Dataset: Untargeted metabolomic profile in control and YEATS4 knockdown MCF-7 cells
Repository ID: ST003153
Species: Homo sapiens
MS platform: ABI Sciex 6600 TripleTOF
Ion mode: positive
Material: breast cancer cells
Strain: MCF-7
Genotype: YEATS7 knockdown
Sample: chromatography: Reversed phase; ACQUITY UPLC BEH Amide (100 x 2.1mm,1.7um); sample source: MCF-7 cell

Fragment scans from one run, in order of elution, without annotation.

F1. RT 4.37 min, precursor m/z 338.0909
188.015 (999), 189.012 (770), 56.968 (300), 102.957 (300), 71.953 (200), 78.024 (200), 82.002 (200), 83.004 (200), 101.062 (200), 104.061 (200), 115.992 (200), 118.950 (200), 204.038 (200), 207.028 (200), 72.958 (100), 83.993 (100), 87.017 (100), 103.930 (100), 112.995 (100), 128.000 (100), 133.030 (100), 142.009 (100), 143.002 (100), 143.984 (100), 155.103 (100), 155.983 (100), 158.089 (100), 158.958 (100)

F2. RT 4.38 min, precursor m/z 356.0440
256.975 (999), 98.976 (597), 188.011 (448), 86.101 (299), 132.108 (299), 214.954 (299), 356.047 (299), 72.105 (149), 74.921 (149), 82.019 (149), 104.953 (149), 113.000 (149), 140.831 (149), 146.069 (149), 176.156 (149), 177.953 (149), 180.042 (149), 187.008 (149), 198.995 (149), 201.979 (149), 212.802 (149), 212.985 (149), 215.984 (149), 222.021 (149), 235.960 (149), 239.992 (149), 240.827 (149), 249.197 (149)

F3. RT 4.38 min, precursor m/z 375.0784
375.078 (999), 256.973 (940), 311.041 (436), 98.975 (290), 86.104 (145), 140.921 (145), 142.823 (145), 150.074 (145), 156.937 (145), 181.088 (145), 200.966 (145), 209.995 (145), 214.969 (145), 218.980 (145), 221.954 (145), 226.015 (145), 227.997 (145), 230.026 (145), 246.006 (145), 248.002 (145), 270.980 (145), 271.975 (145), 273.989 (145), 274.985 (145), 284.019 (145), 298.031 (145), 315.049 (145), 329.038 (145)

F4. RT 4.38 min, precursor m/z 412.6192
188.009 (999), 347.065 (999), 312.075 (749), 330.094 (749), 338.091 (749), 353.091 (749), 104.054 (500), 247.047 (500), 282.049 (500), 375.064 (500), 56.050 (250), 87.913 (250), 115.077 (250), 120.080 (250), 132.106 (250), 150.069 (250), 162.954 (250), 204.036 (250), 216.984 (250), 218.922 (250), 222.015 (250), 236.952 (250), 240.031 (250), 240.979 (250), 255.025 (250), 256.977 (250), 264.070 (250), 285.986 (250)

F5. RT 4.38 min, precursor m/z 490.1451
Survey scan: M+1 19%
490.146 (999), 472.187 (432), 56.052 (173), 129.108 (173), 260.118 (173), 359.058 (173), 45.035 (86), 50.030 (86), 59.045 (86), 104.054 (86), 189.896 (86), 198.020 (86), 215.146 (86), 228.180 (86), 243.092 (86), 261.182 (86), 288.021 (86), 312.070 (86), 325.101 (86), 332.045 (86), 341.079 (86), 346.016 (86), 347.101 (86), 360.786 (86), 361.253 (86), 373.205 (86), 377.048 (86), 389.456 (86)

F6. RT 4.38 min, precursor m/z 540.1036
540.107 (999), 490.140 (185), 359.048 (123), 65.919 (62), 133.033 (62), 200.116 (62), 248.058 (62), 375.026 (62), 381.092 (62), 389.967 (62), 391.055 (62), 393.048 (62), 420.049 (62), 454.937 (62), 462.129 (62), 464.098 (62), 507.114 (62), 364.922 (53), 365.360 (53), 365.862 (53), 390.255 (53), 395.350 (53), 397.283 (53), 401.383 (53), 402.237 (53), 404.365 (53), 404.927 (53), 407.724 (53)

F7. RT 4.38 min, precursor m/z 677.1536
677.163 (999), 194.028 (239), 439.955 (160), 540.120 (160), 90.859 (80), 360.407 (80), 468.097 (80), 506.117 (80), 526.096 (80), 528.055 (80), 535.050 (80), 535.701 (80), 556.134 (80), 558.117 (80), 572.072 (80), 617.145 (80), 625.032 (80), 625.616 (80), 632.998 (80), 672.603 (80), 422.457 (68), 425.275 (68), 426.113 (68), 428.685 (68), 429.319 (68), 432.698 (68), 434.802 (68), 435.961 (68)

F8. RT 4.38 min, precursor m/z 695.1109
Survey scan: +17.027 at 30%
695.116 (999), 564.186 (170), 677.170 (170), 84.028 (85), 104.907 (85), 177.073 (85), 194.032 (85), 206.226 (85), 305.939 (85), 320.360 (85), 373.868 (85), 455.114 (85), 524.087 (85), 533.647 (85), 546.130 (85), 635.090 (85), 638.324 (85), 652.372 (85), 661.026 (85), 665.156 (85), 675.062 (85), 677.595 (85), 436.974 (73), 448.188 (73), 451.049 (73), 454.266 (73), 512.142 (73), 512.562 (73)

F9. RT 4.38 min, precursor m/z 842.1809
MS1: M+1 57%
842.182 (999), 695.120 (311), 677.123 (208), 717.819 (208), 175.048 (104), 197.092 (104), 358.353 (104), 408.291 (104), 440.456 (104), 443.988 (104), 447.956 (104), 464.668 (104), 470.140 (104), 506.111 (104), 594.640 (104), 635.362 (104), 636.142 (104), 665.174 (104), 678.865 (104), 731.085 (104), 731.522 (104), 736.647 (104), 776.686 (104), 782.034 (104), 790.131 (104), 812.043 (104), 839.627 (104), 96.125 (89)

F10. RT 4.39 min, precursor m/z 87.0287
71.000 (999), 42.045 (500), 43.057 (500), 44.050 (500), 44.984 (500), 55.078 (500), 57.057 (500), 58.064 (500), 72.004 (500), 40.030 (428), 46.995 (428), 52.950 (428), 56.052 (428), 57.932 (428), 61.011 (428), 65.963 (428), 70.083 (428), 73.901 (428), 75.899 (428), 77.003 (428), 78.099 (428), 81.027 (428)

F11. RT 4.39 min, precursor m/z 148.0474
74.007 (999), 46.996 (434), 88.024 (177), 102.006 (129), 44.980 (71), 120.017 (53), 58.068 (35), 85.086 (35), 89.042 (35), 148.049 (35)

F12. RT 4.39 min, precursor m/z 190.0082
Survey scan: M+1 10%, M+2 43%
86.099 (999), 74.009 (464), 43.019 (310), 106.968 (310), 41.038 (155), 56.963 (155), 60.069 (155), 71.070 (155), 88.021 (155), 103.917 (155), 131.034 (155), 161.079 (155), 172.066 (155), 44.021 (133), 44.922 (133), 45.032 (133), 46.952 (133), 48.974 (133), 52.049 (133), 54.035 (133), 57.070 (133), 105.933 (133), 119.072 (133), 120.075 (133), 121.865 (133), 125.833 (133), 126.049 (133), 126.907 (133)

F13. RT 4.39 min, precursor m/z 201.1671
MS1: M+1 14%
98.978 (999), 100.078 (697), 83.049 (283), 119.075 (222), 155.051 (198), 120.083 (166), 72.046 (100), 142.093 (100), 55.054 (66), 59.931 (66), 92.059 (66), 101.011 (66), 118.069 (66), 118.946 (66), 146.957 (66), 56.048 (33), 60.077 (33), 81.998 (33), 97.056 (33), 111.014 (33), 116.977 (33), 128.967 (33), 141.011 (33), 154.051 (33), 194.845 (33), 43.018 (28), 44.050 (28), 46.911 (28)

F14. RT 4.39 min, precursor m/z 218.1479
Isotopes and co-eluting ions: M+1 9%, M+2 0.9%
85.032 (999), 60.082 (33), 57.035 (22)

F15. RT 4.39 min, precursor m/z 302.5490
85.032 (999), 57.034 (37), 144.107 (29), 60.085 (23)

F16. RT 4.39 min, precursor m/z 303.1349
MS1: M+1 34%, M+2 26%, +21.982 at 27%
172.034 (999), 56.965 (599), 243.052 (599), 257.132 (599), 61.011 (400), 98.979 (400), 104.056 (400), 110.081 (400), 156.016 (400), 204.044 (400), 207.111 (400), 255.128 (400), 286.107 (400), 58.963 (200), 62.981 (200), 82.002 (200), 86.100 (200), 112.013 (200), 130.063 (200), 130.938 (200), 143.994 (200), 146.054 (200), 154.065 (200), 160.933 (200), 162.033 (200), 170.053 (200), 181.948 (200), 183.999 (200)

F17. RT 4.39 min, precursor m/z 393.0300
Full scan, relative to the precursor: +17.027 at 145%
204.040 (999), 375.062 (999), 335.136 (666), 376.282 (666), 106.922 (333), 164.035 (333), 171.968 (333), 188.005 (333), 189.024 (333), 196.030 (333), 222.050 (333), 240.101 (333), 243.052 (333), 245.160 (333), 245.962 (333), 261.946 (333), 270.982 (333), 272.026 (333), 290.023 (333), 291.975 (333), 294.114 (333), 307.990 (333), 316.010 (333), 317.113 (333), 322.274 (333), 345.997 (333), 262.743 (285), 269.097 (285)

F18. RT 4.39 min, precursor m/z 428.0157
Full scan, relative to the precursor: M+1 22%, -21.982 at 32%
346.008 (999), 270.027 (495), 286.047 (198), 364.026 (198), 428.019 (198), 103.990 (99), 125.077 (99), 150.071 (99), 166.088 (99), 179.803 (99), 188.017 (99), 195.825 (99), 197.161 (99), 214.965 (99), 281.082 (99), 312.965 (99), 314.070 (99), 317.243 (99), 328.045 (99), 329.069 (99), 375.037 (99), 376.274 (99), 379.706 (99), 387.055 (99), 411.116 (99), 419.306 (99), 420.850 (99), 279.854 (85)

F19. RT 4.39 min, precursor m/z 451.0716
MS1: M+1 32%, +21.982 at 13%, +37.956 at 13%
451.069 (999), 320.123 (424), 188.015 (212), 227.989 (212), 261.985 (212), 304.002 (212), 347.070 (212), 356.047 (212), 69.026 (106), 119.047 (106), 216.025 (106), 270.027 (106), 277.868 (106), 293.066 (106), 305.990 (106), 328.047 (106), 331.040 (106), 338.988 (106), 339.102 (106), 346.018 (106), 348.021 (106), 355.075 (106), 360.023 (106), 365.446 (106), 366.855 (106), 372.909 (106), 378.026 (106), 398.940 (106)

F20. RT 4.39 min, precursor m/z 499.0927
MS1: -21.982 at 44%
417.090 (999), 248.033 (666), 331.042 (666), 78.982 (333), 178.963 (333), 252.067 (333), 270.007 (333), 328.065 (333), 341.103 (333), 345.997 (333), 346.107 (333), 353.982 (333), 355.072 (333), 356.066 (333), 368.089 (333), 372.953 (333), 380.980 (333), 399.162 (333), 401.718 (333), 409.232 (333), 433.090 (333), 437.050 (333), 439.044 (333), 440.199 (333), 451.075 (333), 455.090 (333), 481.112 (333), 331.751 (285)

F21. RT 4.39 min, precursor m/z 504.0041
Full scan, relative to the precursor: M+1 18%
346.010 (999), 503.998 (434), 362.052 (261), 364.055 (174), 499.097 (174), 173.170 (87), 195.089 (87), 220.977 (87), 286.985 (87), 339.076 (87), 355.024 (87), 356.039 (87), 362.938 (87), 373.067 (87), 379.174 (87), 401.161 (87), 403.128 (87), 417.073 (87), 460.044 (87), 464.198 (87), 481.041 (87), 499.198 (87), 353.102 (74), 354.392 (74), 357.157 (74), 358.018 (74), 359.087 (74), 387.838 (74)

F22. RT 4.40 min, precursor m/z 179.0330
68.051 (999), 56.968 (500), 81.008 (500), 95.059 (500), 120.092 (500), 124.042 (500), 137.087 (500), 42.948 (428), 46.008 (428), 46.991 (428), 51.011 (428), 51.938 (428), 52.065 (428), 58.948 (428), 59.063 (428), 61.954 (428), 63.015 (428), 65.036 (428), 65.970 (428), 100.991 (428), 108.116 (428), 109.055 (428), 111.140 (428), 112.927 (428), 115.879 (428), 119.009 (428), 122.034 (428), 124.879 (428)

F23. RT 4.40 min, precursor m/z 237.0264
125.074 (999), 98.975 (400), 146.101 (400), 54.922 (200), 56.966 (200), 60.037 (200), 108.046 (200), 112.986 (200), 136.080 (200), 139.095 (200), 152.043 (200), 158.984 (200), 172.006 (200), 174.062 (200), 151.102 (171), 151.861 (171), 155.063 (171), 157.980 (171), 158.084 (171), 160.170 (171), 163.052 (171), 164.014 (171), 166.085 (171), 168.986 (171), 169.108 (171), 169.857 (171), 173.046 (171), 176.946 (171)

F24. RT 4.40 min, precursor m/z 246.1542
98.978 (999), 81.996 (106), 85.029 (106), 98.026 (106), 110.026 (106), 141.108 (106), 166.086 (106), 69.069 (71), 70.028 (71), 86.095 (71), 87.057 (71), 103.008 (71), 198.985 (71), 44.052 (35), 54.987 (35), 56.968 (35), 67.987 (35), 71.013 (35), 71.957 (35), 72.942 (35), 97.066 (35), 103.936 (35), 104.111 (35), 105.941 (35), 112.007 (35), 113.004 (35), 113.107 (35), 116.987 (35)

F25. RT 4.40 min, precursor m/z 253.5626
81.998 (999), 104.055 (999), 188.011 (999), 56.969 (500), 61.012 (500), 68.903 (500), 86.097 (500), 94.001 (500), 96.085 (500), 103.055 (500), 108.016 (500), 108.986 (500), 111.002 (500), 119.959 (500), 128.967 (500), 142.011 (500), 142.987 (500), 154.930 (500), 170.023 (500), 172.025 (500), 194.929 (500), 206.028 (500), 215.944 (500), 236.083 (500), 156.846 (428), 158.999 (428), 159.875 (428), 160.933 (428)

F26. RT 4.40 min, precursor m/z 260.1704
98.978 (999), 86.097 (75), 130.051 (55), 84.048 (53), 54.985 (30), 147.081 (23)

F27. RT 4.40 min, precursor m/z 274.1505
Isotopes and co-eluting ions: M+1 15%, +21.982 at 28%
98.978 (999), 188.013 (688), 214.102 (688), 44.050 (550), 168.094 (550), 56.965 (413), 82.999 (413), 86.099 (413), 179.005 (413), 97.063 (275), 101.010 (275), 104.059 (275), 111.005 (275), 114.059 (275), 161.093 (275), 170.053 (275), 192.005 (275), 243.975 (275), 46.048 (138), 54.977 (138), 56.052 (138), 58.054 (138), 60.962 (138), 69.074 (138), 101.964 (138), 102.954 (138), 103.917 (138), 106.949 (138)

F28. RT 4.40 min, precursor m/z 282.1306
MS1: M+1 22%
150.082 (999), 98.978 (670), 240.992 (119), 61.011 (63), 52.915 (42), 102.057 (42), 110.108 (42), 176.007 (42), 199.979 (42), 214.098 (42), 45.036 (21), 56.048 (21), 77.105 (21), 82.994 (21), 91.023 (21), 97.030 (21), 98.074 (21), 106.145 (21), 112.010 (21), 114.075 (21), 116.054 (21), 123.059 (21), 127.026 (21), 132.103 (21), 138.026 (21), 140.008 (21), 145.040 (21), 150.850 (21)

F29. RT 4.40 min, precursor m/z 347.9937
98.976 (999), 136.065 (999), 150.081 (999), 132.103 (500), 138.949 (500), 202.941 (500), 230.086 (500), 307.154 (500), 70.060 (250), 86.099 (250), 109.029 (250), 121.901 (250), 142.001 (250), 142.844 (250), 144.001 (250), 158.953 (250), 159.897 (250), 161.820 (250), 163.022 (250), 170.045 (250), 177.835 (250), 179.031 (250), 184.944 (250), 191.130 (250), 192.046 (250), 195.985 (250), 198.951 (250), 202.819 (250)

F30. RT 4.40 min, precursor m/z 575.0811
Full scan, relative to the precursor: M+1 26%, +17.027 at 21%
575.087 (999), 55.019 (116), 62.965 (116), 77.929 (116), 108.065 (116), 118.158 (116), 129.907 (116), 202.923 (116), 243.102 (116), 256.054 (116), 285.983 (116), 310.327 (116), 345.221 (116), 372.911 (116), 375.140 (116), 378.931 (116), 408.970 (116), 417.075 (116), 455.020 (116), 470.941 (116), 473.864 (116), 477.880 (116), 487.002 (116), 514.880 (116), 515.113 (116), 526.118 (116), 531.198 (116), 545.375 (116)

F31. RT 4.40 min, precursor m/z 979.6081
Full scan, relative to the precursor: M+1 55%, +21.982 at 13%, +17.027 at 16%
979.594 (999), 275.171 (214), 575.323 (214), 920.179 (214), 49.067 (107), 50.072 (107), 144.881 (107), 152.138 (107), 199.969 (107), 242.791 (107), 278.269 (107), 288.866 (107), 314.879 (107), 361.902 (107), 369.678 (107), 383.285 (107), 386.157 (107), 438.785 (107), 479.553 (107), 483.093 (107), 508.161 (107), 538.853 (107), 548.988 (107), 550.249 (107), 561.828 (107), 575.100 (107), 665.075 (107), 683.144 (107)

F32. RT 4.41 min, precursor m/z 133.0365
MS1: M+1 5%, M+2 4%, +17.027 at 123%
70.075 (999), 87.103 (967), 44.051 (939), 61.011 (902), 45.054 (673), 41.040 (613), 42.043 (463), 72.004 (305), 58.995 (224), 43.056 (181), 86.099 (181), 69.073 (145), 58.065 (109), 71.000 (109), 85.012 (109), 40.029 (73), 45.990 (73), 47.001 (73), 49.015 (73), 53.042 (73), 56.051 (73), 57.056 (73), 77.008 (73), 62.993 (36), 74.074 (36), 75.014 (36), 92.113 (36), 102.114 (36)

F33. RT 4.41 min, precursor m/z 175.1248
70.067 (999), 60.058 (86), 72.081 (86), 87.103 (86), 98.979 (86), 130.101 (86), 56.050 (57), 86.103 (57), 88.022 (57), 116.073 (57), 132.048 (57), 43.020 (29), 50.917 (29), 57.937 (29), 70.997 (29), 84.056 (29), 85.016 (29), 98.064 (29), 100.928 (29), 112.053 (29), 129.050 (29), 158.064 (29), 116.882 (25), 121.104 (25), 121.991 (25), 122.992 (25), 125.068 (25), 128.080 (25)

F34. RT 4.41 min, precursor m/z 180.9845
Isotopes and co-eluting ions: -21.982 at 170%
98.978 (999), 54.986 (74), 71.953 (34)

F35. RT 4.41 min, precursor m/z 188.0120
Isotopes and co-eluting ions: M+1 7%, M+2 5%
98.978 (999), 118.069 (213), 54.986 (109), 71.953 (97), 146.064 (97), 81.997 (71), 56.966 (59), 91.054 (59), 143.078 (59), 72.084 (47), 93.997 (35), 144.082 (35), 146.924 (35), 79.983 (23), 100.080 (23), 103.924 (23), 114.092 (23), 115.059 (23), 116.989 (23), 142.068 (23), 170.062 (23), 171.158 (23)

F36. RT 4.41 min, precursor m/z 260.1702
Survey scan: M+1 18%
98.978 (999), 130.055 (63), 86.097 (62), 101.075 (32), 84.044 (24), 147.083 (24)

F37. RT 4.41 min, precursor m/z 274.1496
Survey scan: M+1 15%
44.051 (999), 86.099 (839), 98.979 (839), 168.097 (839), 214.104 (839), 83.000 (503), 153.081 (503), 90.058 (336), 97.067 (336), 101.004 (336), 111.011 (336), 114.063 (336), 124.048 (336), 126.991 (336), 142.069 (336), 156.048 (336), 161.095 (336), 188.013 (336), 54.906 (168), 94.061 (168), 96.022 (168), 99.971 (168), 102.952 (168), 103.924 (168), 104.078 (168), 106.945 (168), 115.982 (168), 128.988 (168)

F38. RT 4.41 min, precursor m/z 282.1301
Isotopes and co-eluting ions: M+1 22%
150.082 (999), 98.978 (526), 240.997 (123), 98.067 (40), 58.001 (27), 94.044 (27), 140.008 (27), 172.953 (27), 177.002 (27), 198.987 (27), 199.983 (27), 204.036 (27), 254.814 (27)

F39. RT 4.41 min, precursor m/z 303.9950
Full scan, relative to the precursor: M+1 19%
98.980 (999), 154.938 (999), 202.943 (999), 256.977 (999), 285.978 (999), 69.073 (666), 111.115 (666), 172.949 (666), 182.967 (666), 190.914 (666), 223.964 (666), 244.065 (666), 287.106 (666), 56.982 (333), 62.888 (333), 76.073 (333), 81.998 (333), 103.012 (333), 104.999 (333), 125.940 (333), 132.101 (333), 143.019 (333), 154.075 (333), 156.953 (333), 165.124 (333), 167.109 (333), 175.115 (333), 178.017 (333)

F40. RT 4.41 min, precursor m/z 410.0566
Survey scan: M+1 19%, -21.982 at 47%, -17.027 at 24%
328.052 (999), 256.970 (310), 214.964 (162), 86.099 (89), 252.069 (89), 369.100 (89), 98.978 (59), 149.027 (59), 196.944 (59), 204.038 (59), 261.977 (59), 270.066 (59), 274.985 (59), 279.992 (59), 346.065 (59), 56.965 (30), 85.022 (30), 91.105 (30), 107.921 (30), 132.106 (30), 138.046 (30), 150.043 (30), 165.996 (30), 167.046 (30), 176.068 (30), 188.015 (30), 192.914 (30), 198.028 (30)

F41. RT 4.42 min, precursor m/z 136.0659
119.041 (999), 136.064 (429), 92.029 (205), 94.045 (136), 109.013 (136), 40.021 (68), 55.025 (68), 58.057 (68), 67.033 (68), 70.067 (68), 72.046 (68), 77.043 (68), 82.038 (68), 91.061 (68), 118.055 (68), 40.988 (58), 42.040 (58), 43.004 (58), 45.021 (58), 45.903 (58), 46.076 (58), 49.925 (58), 57.943 (58), 59.909 (58), 60.012 (58), 65.015 (58), 67.937 (58), 68.049 (58)

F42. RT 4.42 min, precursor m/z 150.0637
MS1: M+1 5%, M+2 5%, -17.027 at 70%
61.012 (999), 56.051 (694), 74.024 (81), 87.029 (53), 102.056 (30), 44.980 (30), 84.046 (29)

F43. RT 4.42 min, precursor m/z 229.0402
81.999 (999), 70.067 (720), 56.964 (527), 86.099 (344), 142.004 (275), 100.935 (206), 103.929 (206), 146.925 (206), 183.091 (206), 54.985 (138), 79.982 (138), 94.001 (138), 98.978 (138), 102.953 (138), 112.010 (138), 120.086 (138), 55.959 (69), 58.063 (69), 62.065 (69), 69.070 (69), 71.954 (69), 72.947 (69), 83.979 (69), 84.940 (69), 86.955 (69), 87.909 (69), 97.027 (69), 97.975 (69)

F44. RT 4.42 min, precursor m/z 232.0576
85.029 (999), 113.009 (160), 60.079 (128), 61.013 (96), 111.007 (96), 126.039 (96), 138.046 (96), 56.049 (64), 83.001 (64), 86.099 (64), 94.053 (64), 98.964 (64), 99.978 (64), 104.054 (64), 112.022 (64), 139.034 (64), 154.037 (64), 156.020 (64), 186.171 (64), 43.007 (32), 55.039 (32), 57.038 (32), 58.066 (32), 61.948 (32), 70.067 (32), 71.952 (32), 73.884 (32), 84.086 (32)

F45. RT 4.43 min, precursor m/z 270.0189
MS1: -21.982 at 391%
81.998 (999), 188.011 (735), 102.954 (568), 142.003 (460), 56.965 (257), 118.950 (257), 119.924 (257), 104.108 (206), 170.053 (206), 83.979 (154), 86.959 (154), 93.999 (154), 98.961 (103), 100.939 (103), 103.936 (103), 109.992 (103), 112.010 (103), 126.989 (103), 140.148 (103), 144.021 (103), 155.023 (103), 168.970 (103), 184.921 (103), 206.026 (103), 252.045 (103), 114.959 (51), 115.989 (51), 120.081 (51)

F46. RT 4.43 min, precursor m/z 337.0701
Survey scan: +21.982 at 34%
188.009 (999), 154.093 (448), 182.087 (390), 56.966 (234), 81.996 (234), 206.034 (234), 78.986 (156), 102.955 (156), 112.009 (156), 142.008 (156), 159.001 (156), 183.076 (156), 50.003 (78), 60.075 (78), 67.943 (78), 98.957 (78), 103.932 (78), 109.991 (78), 113.969 (78), 115.991 (78), 118.952 (78), 119.918 (78), 120.064 (78), 127.986 (78), 133.041 (78), 136.077 (78), 137.059 (78), 144.023 (78)

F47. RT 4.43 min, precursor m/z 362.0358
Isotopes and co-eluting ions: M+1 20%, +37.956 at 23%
214.958 (999), 98.980 (395), 260.969 (395), 269.974 (395), 270.970 (395), 362.039 (395), 172.942 (263), 190.011 (263), 231.078 (263), 241.991 (263), 302.170 (263), 321.125 (263), 133.114 (132), 138.048 (132), 147.085 (132), 149.837 (132), 153.992 (132), 167.935 (132), 170.051 (132), 170.820 (132), 171.057 (132), 172.150 (132), 188.011 (132), 189.018 (132), 196.164 (132), 213.096 (132), 216.970 (132), 225.083 (132)

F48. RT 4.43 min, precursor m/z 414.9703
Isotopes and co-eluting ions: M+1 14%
256.973 (999), 270.062 (98), 274.987 (98), 312.070 (98), 86.100 (65), 98.982 (65), 244.028 (65), 245.032 (65), 289.057 (65), 314.007 (65), 357.133 (65), 128.935 (33), 133.038 (33), 142.054 (33), 150.067 (33), 154.925 (33), 156.029 (33), 157.845 (33), 172.946 (33), 174.877 (33), 191.797 (33), 211.963 (33), 214.969 (33), 217.996 (33), 228.046 (33), 231.076 (33), 241.969 (33), 243.048 (33)

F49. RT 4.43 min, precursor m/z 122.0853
57.034 (999), 56.051 (833), 41.041 (362), 68.058 (121), 74.064 (121), 77.040 (121), 40.023 (103), 40.916 (103), 42.015 (103), 43.944 (103), 45.914 (103), 50.903 (103), 52.973 (103), 58.033 (103), 59.052 (103), 60.939 (103), 62.947 (103), 66.908 (103), 67.027 (103), 67.949 (103), 71.967 (103), 73.078 (103), 78.042 (103), 79.072 (103), 87.882 (103), 88.895 (103), 89.969 (103), 91.917 (103)

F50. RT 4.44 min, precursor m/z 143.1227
82.998 (999), 60.957 (400), 43.018 (200), 73.937 (200), 77.043 (200), 95.974 (200), 98.930 (200), 101.958 (200), 111.010 (200), 140.814 (200), 40.065 (171), 42.034 (171), 45.941 (171), 51.012 (171), 52.009 (171), 55.019 (171), 56.051 (171), 57.984 (171), 64.954 (171), 65.056 (171), 69.069 (171), 70.036 (171), 71.898 (171), 97.969 (171), 99.949 (171), 103.955 (171), 106.020 (171), 106.884 (171)

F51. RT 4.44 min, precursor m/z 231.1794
185.170 (999), 98.978 (881), 231.183 (507), 56.964 (304), 60.079 (203), 69.035 (203), 82.981 (203), 99.983 (203), 120.084 (203), 214.003 (203), 55.987 (101), 71.956 (101), 74.029 (101), 86.100 (101), 107.077 (101), 109.007 (101), 112.928 (101), 140.042 (101), 143.994 (101), 154.032 (101), 170.055 (101), 171.020 (101), 198.957 (101), 229.024 (101), 153.052 (87), 153.172 (87), 154.825 (87), 154.942 (87)
